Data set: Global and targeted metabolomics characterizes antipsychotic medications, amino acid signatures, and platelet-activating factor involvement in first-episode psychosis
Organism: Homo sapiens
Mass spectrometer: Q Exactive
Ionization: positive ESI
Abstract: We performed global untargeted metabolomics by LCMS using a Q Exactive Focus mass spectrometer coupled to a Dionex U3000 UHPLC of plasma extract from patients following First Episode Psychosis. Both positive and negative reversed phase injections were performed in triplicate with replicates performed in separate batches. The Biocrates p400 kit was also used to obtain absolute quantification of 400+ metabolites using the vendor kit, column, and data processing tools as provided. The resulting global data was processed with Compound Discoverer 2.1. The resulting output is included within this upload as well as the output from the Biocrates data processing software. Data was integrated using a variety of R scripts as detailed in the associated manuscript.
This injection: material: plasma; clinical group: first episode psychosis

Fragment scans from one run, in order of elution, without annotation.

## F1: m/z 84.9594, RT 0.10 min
53.0024 , 29
56.9651 , 999
71.9519 , 144
84.9596 , 250

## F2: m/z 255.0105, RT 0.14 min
50.0156 , 39
51.0232 , 45
55.9347 , 61
56.9650 , 999
73.9913 , 48
91.9229 , 31
231.9945 , 318
240.0732 , 29
250.0058 , 341
255.0110 , 41

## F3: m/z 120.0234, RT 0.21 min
50.0155 , 43
51.0233 , 36
52.0266 , 11
53.0025 , 35
53.0389 , 18
55.0546 , 11
56.9650 , 115
58.0655 , 40
59.0687 , 12
59.9305 , 34
61.9280 , 12
61.9472 , 17
62.9463 , 18
65.0388 , 44
71.9518 , 12
78.9971 , 79
91.0541 , 107
92.0576 , 16
93.0700 , 20
95.0492 , 21
97.0076 , 999
102.0127 , 14
114.9709 , 48
115.9699 , 52
120.0236 , 303

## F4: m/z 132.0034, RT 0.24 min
50.0156 , 14
51.0233 , 13
53.0026 , 17
53.9292 , 13
53.9397 , 11
55.0546 , 19
55.9347 , 999
56.9352 , 14
56.9651 , 50
58.0654 , 11
59.9305 , 14
62.9293 , 105
71.9293 , 350
71.9862 , 12
72.9371 , 437
78.9971 , 70
86.0962 , 127
88.0215 , 131
90.9032 , 99
90.9476 , 910
91.9477 , 13
95.0492 , 13
97.0076 , 890
99.0032 , 302
105.0694 , 14
107.9503 , 127
108.9136 , 27
108.9582 , 567
113.9635 , 196
115.0543 , 15
120.9358 , 12
122.0191 , 484
125.9610 , 314
126.9245 , 51

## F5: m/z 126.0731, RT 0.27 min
56.9651 , 999
67.9349 , 11
71.9519 , 115
84.9597 , 664
93.0367 , 78
102.9703 , 233
120.9807 , 155

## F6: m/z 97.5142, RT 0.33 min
55.9347 , 999
56.9651 , 665
69.0332 , 35
72.9371 , 755
87.0035 , 53
90.9475 , 299

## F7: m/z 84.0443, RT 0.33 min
56.9651 , 999
59.0282 , 32
71.9520 , 162
84.0444 , 55

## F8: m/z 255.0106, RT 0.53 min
51.0233 , 27
55.9347 , 50
56.9651 , 999
73.9914 , 51
95.0492 , 33
225.0657 , 28
231.9947 , 354
250.0055 , 395
255.0104 , 42

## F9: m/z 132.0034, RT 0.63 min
50.0155 , 15
51.0233 , 12
53.0025 , 24
55.0182 , 29
55.0546 , 15
55.9347 , 999
56.9351 , 17
56.9651 , 91
58.0654 , 27
59.9305 , 16
60.9868 , 16
62.9291 , 139
71.9293 , 330
72.9371 , 464
72.9981 , 14
78.9970 , 83
86.0600 , 14
86.0962 , 143
87.9046 , 15
88.0215 , 160
90.9034 , 123
90.9476 , 993
91.9480 , 20
93.0363 , 17
97.0076 , 965
97.9490 , 16
99.0032 , 348
107.9502 , 126
108.9582 , 634
113.9636 , 287
114.0914 , 17
122.0191 , 610
125.9609 , 332
126.9243 , 59

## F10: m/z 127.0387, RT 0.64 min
51.9402 , 11
53.9394 , 10
55.0545 , 23
56.9650 , 999
67.9350 , 21
71.9518 , 105
83.0851 , 12
84.9596 , 593
91.9254 , 10
93.0366 , 90
102.9701 , 198
120.9806 , 140

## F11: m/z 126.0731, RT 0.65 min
56.9651 , 999
67.9350 , 22
71.9519 , 106
84.9596 , 632
93.0366 , 92
102.9702 , 242
120.9808 , 140

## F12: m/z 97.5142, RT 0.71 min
50.0630 , 40
55.9347 , 999
56.9425 , 128
56.9651 , 962
71.9401 , 44
72.9372 , 655
87.1143 , 62
90.9476 , 359
91.9250 , 54

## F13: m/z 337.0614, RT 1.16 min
62.9819 , 80
77.9686 , 12
80.9479 , 106
82.9447 , 45
98.9191 , 12
128.8434 , 12
132.0030 , 160
138.0527 , 49
146.0187 , 45
160.0341 , 18
175.0451 , 70
178.0087 , 46
203.0764 , 25
204.0241 , 96
278.8950 , 14
279.0557 , 53
337.0615 , 999

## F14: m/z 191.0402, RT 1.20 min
62.9819 , 73
82.0517 , 17
91.9247 , 23
119.9418 , 17
122.9244 , 94
173.0289 , 151
191.0402 , 999

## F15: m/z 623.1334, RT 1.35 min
56.9651 , 999
72.9597 , 28
97.9915 , 13
99.0920 , 12
128.0018 , 45
136.9512 , 15
142.0176 , 22
216.7569 , 11
287.0546 , 58
305.0649 , 22
331.0445 , 559
332.0479 , 24
349.0560 , 62
350.0988 , 13
374.1297 , 13
503.6895 , 12
601.3422 , 12
623.1351 , 168

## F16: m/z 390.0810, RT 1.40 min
56.9651 , 999
71.9518 , 36
108.0406 , 17
128.0010 , 17
149.0239 , 79
166.9680 , 17
199.0743 , 22
225.0549 , 116
243.0655 , 83
269.0441 , 39
287.0551 , 95
305.0674 , 22
331.0450 , 573
332.0475 , 66
342.2810 , 17
349.0555 , 21

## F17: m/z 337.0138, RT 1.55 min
62.9423 , 56
63.9424 , 662
80.9450 , 420
86.0850 , 67
98.9556 , 70
116.9660 , 999
122.1193 , 56
141.9974 , 207
197.0768 , 96
215.0870 , 302
267.0450 , 81
293.0246 , 83
311.0371 , 252
337.0178 , 73

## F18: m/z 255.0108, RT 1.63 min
51.0233 , 75
53.0389 , 43
56.0445 , 41
56.9651 , 999
73.9913 , 63
74.0936 , 38
192.0742 , 40
231.9957 , 346
250.0060 , 491

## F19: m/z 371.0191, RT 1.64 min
56.0498 , 68
56.9651 , 87
58.0655 , 18
62.9464 , 22
63.9425 , 471
64.9427 , 19
72.9170 , 13
80.9448 , 118
98.9555 , 24
115.9700 , 89
116.9661 , 999
117.9661 , 19
119.0107 , 17
120.9660 , 62
127.9821 , 34
131.9531 , 74
132.0655 , 18
139.9820 , 22
141.9978 , 103
156.0129 , 26
195.0244 , 26
197.0763 , 155
199.0558 , 15
215.0865 , 195
234.9970 , 22
249.0355 , 20
263.2206 , 13
267.0457 , 160
285.0558 , 32
293.0251 , 31
311.0355 , 89
337.0137 , 280
338.0186 , 24
355.0246 , 323
356.0259 , 49
371.0200 , 235

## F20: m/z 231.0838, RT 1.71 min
50.9002 , 34
55.9347 , 45
56.9651 , 999
57.0702 , 38
70.0651 , 34
72.9441 , 33
84.0441 , 38
84.9595 , 92
158.0125 , 47
231.0837 , 824

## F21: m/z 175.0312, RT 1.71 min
55.9347 , 61
56.0497 , 15
56.9651 , 999
57.0701 , 25
58.0652 , 19
60.0561 , 14
68.9973 , 14
70.0651 , 71
71.9515 , 18
74.9753 , 16
78.9974 , 15
84.0444 , 25
84.9596 , 199
97.0076 , 161
100.9911 , 60
102.9702 , 60
110.1038 , 16
119.0014 , 73
120.9808 , 27
125.0027 , 30
133.0074 , 15
146.9964 , 22
153.0140 , 31
165.0067 , 85

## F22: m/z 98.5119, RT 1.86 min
53.0772 , 89
55.9347 , 874
56.0633 , 92
56.9650 , 999
72.9370 , 872
73.8900 , 105
90.9481 , 159
92.0510 , 138

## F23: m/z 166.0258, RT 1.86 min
50.0155 , 24
51.0233 , 33
53.0026 , 31
56.0499 , 26
56.9651 , 999
57.0702 , 172
63.0218 , 27
68.0733 , 24
71.9517 , 27
73.9912 , 37
82.9039 , 23
84.9596 , 256
88.9305 , 20
91.0537 , 23
102.9703 , 108
120.9808 , 53
143.9961 , 23
144.8317 , 30

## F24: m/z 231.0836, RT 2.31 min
56.9651 , 814
70.0653 , 85
90.1263 , 54
130.0376 , 57
231.0840 , 999

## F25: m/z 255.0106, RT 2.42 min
50.0155 , 29
51.0233 , 51
53.0389 , 32
55.0545 , 12
55.9347 , 33
56.9651 , 999
57.0701 , 37
69.0698 , 10
73.9913 , 63
74.9753 , 58
92.0019 , 32
92.9858 , 25
95.0489 , 63
141.0004 , 22
158.0274 , 40
166.0174 , 20
187.0277 , 20
213.9848 , 37
214.0900 , 28
231.9949 , 436
232.9979 , 31
250.0054 , 440
251.0076 , 27
255.0116 , 62

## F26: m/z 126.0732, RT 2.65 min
56.9651 , 999
71.9519 , 118
75.0261 , 21
79.0212 , 11
84.9596 , 734
93.0367 , 151
102.9701 , 239
120.9808 , 131

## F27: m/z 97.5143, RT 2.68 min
55.9347 , 751
56.9426 , 50
56.9651 , 999
72.9371 , 675
90.9477 , 260

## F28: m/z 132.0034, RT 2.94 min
55.9347 , 916
56.9650 , 88
71.9290 , 124
72.9370 , 837
86.0964 , 584
88.0212 , 97
90.9028 , 91
90.9476 , 826
97.0075 , 999
99.0033 , 337
107.9850 , 77
108.9583 , 148
113.9637 , 93
122.0194 , 592
125.9608 , 117

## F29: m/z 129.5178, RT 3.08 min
50.9143 , 20
53.0025 , 91
53.9394 , 27
55.9346 , 290
56.9650 , 133
57.0700 , 35
60.9580 , 104
78.9970 , 57
84.0812 , 30
88.9525 , 136
97.0076 , 999
120.0236 , 131

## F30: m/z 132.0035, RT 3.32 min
55.9347 , 762
56.9650 , 94
71.9294 , 245
72.9371 , 999
86.0963 , 336
88.0215 , 123
90.9034 , 87
90.9477 , 557
95.0488 , 59
97.0076 , 782
99.0033 , 306
107.9501 , 73
108.9583 , 62
113.9641 , 93
122.0190 , 465
125.9605 , 73

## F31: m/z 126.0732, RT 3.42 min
56.9651 , 999
67.9350 , 11
71.9520 , 108
75.0261 , 32
79.0209 , 13
84.9597 , 696
93.0366 , 183
102.9703 , 270
120.9808 , 119
126.0738 , 13

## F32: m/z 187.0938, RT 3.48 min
55.9347 , 503
56.9651 , 999
57.0702 , 719
60.9308 , 38
72.9372 , 70
73.9913 , 39
77.9811 , 35
88.0216 , 97
90.9477 , 95
91.9532 , 48
121.0602 , 45
130.1462 , 64
167.1981 , 46
187.0942 , 481

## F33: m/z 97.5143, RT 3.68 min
53.9395 , 35
55.9347 , 881
56.9650 , 999
66.0075 , 33
72.0187 , 34
72.9371 , 487
90.9475 , 294

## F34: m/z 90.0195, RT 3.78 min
55.9346 , 198
56.9651 , 999
63.9043 , 22
72.9371 , 132
84.0104 , 26

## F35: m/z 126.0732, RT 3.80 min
56.9651 , 999
71.9520 , 95
75.0262 , 27
79.0210 , 23
84.9597 , 723
93.0366 , 219
102.9703 , 264
120.9807 , 134

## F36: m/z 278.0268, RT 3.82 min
56.9651 , 999
67.0033 , 61
93.9087 , 60
231.9950 , 327
236.0712 , 116
250.0058 , 387

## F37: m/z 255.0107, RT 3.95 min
50.0579 , 23
51.0233 , 117
53.0389 , 33
55.9345 , 34
56.9651 , 999
70.0523 , 25
73.9049 , 23
73.9910 , 49
74.9753 , 29
95.0493 , 48
99.1343 , 33
113.9990 , 30
140.0783 , 25
158.0272 , 55
214.0892 , 48
231.9949 , 348
250.0057 , 372
251.0067 , 31

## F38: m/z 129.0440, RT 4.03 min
53.0026 , 64
55.0546 , 178
55.9347 , 351
56.9650 , 213
57.0702 , 49
60.9579 , 141
70.9418 , 26
78.9971 , 65
83.0857 , 41
88.9526 , 105
95.0324 , 37
97.0076 , 999
106.9630 , 45
111.9685 , 25
120.0236 , 119

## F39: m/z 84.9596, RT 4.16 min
53.0025 , 27
56.9651 , 999
58.0430 , 27
62.0812 , 35
71.9520 , 143
84.9598 , 215

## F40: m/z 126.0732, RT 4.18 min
56.9651 , 999
71.9519 , 137
75.0261 , 31
79.0210 , 32
84.9597 , 685
85.9631 , 12
93.0366 , 269
102.9702 , 257
120.9809 , 144
126.0736 , 12
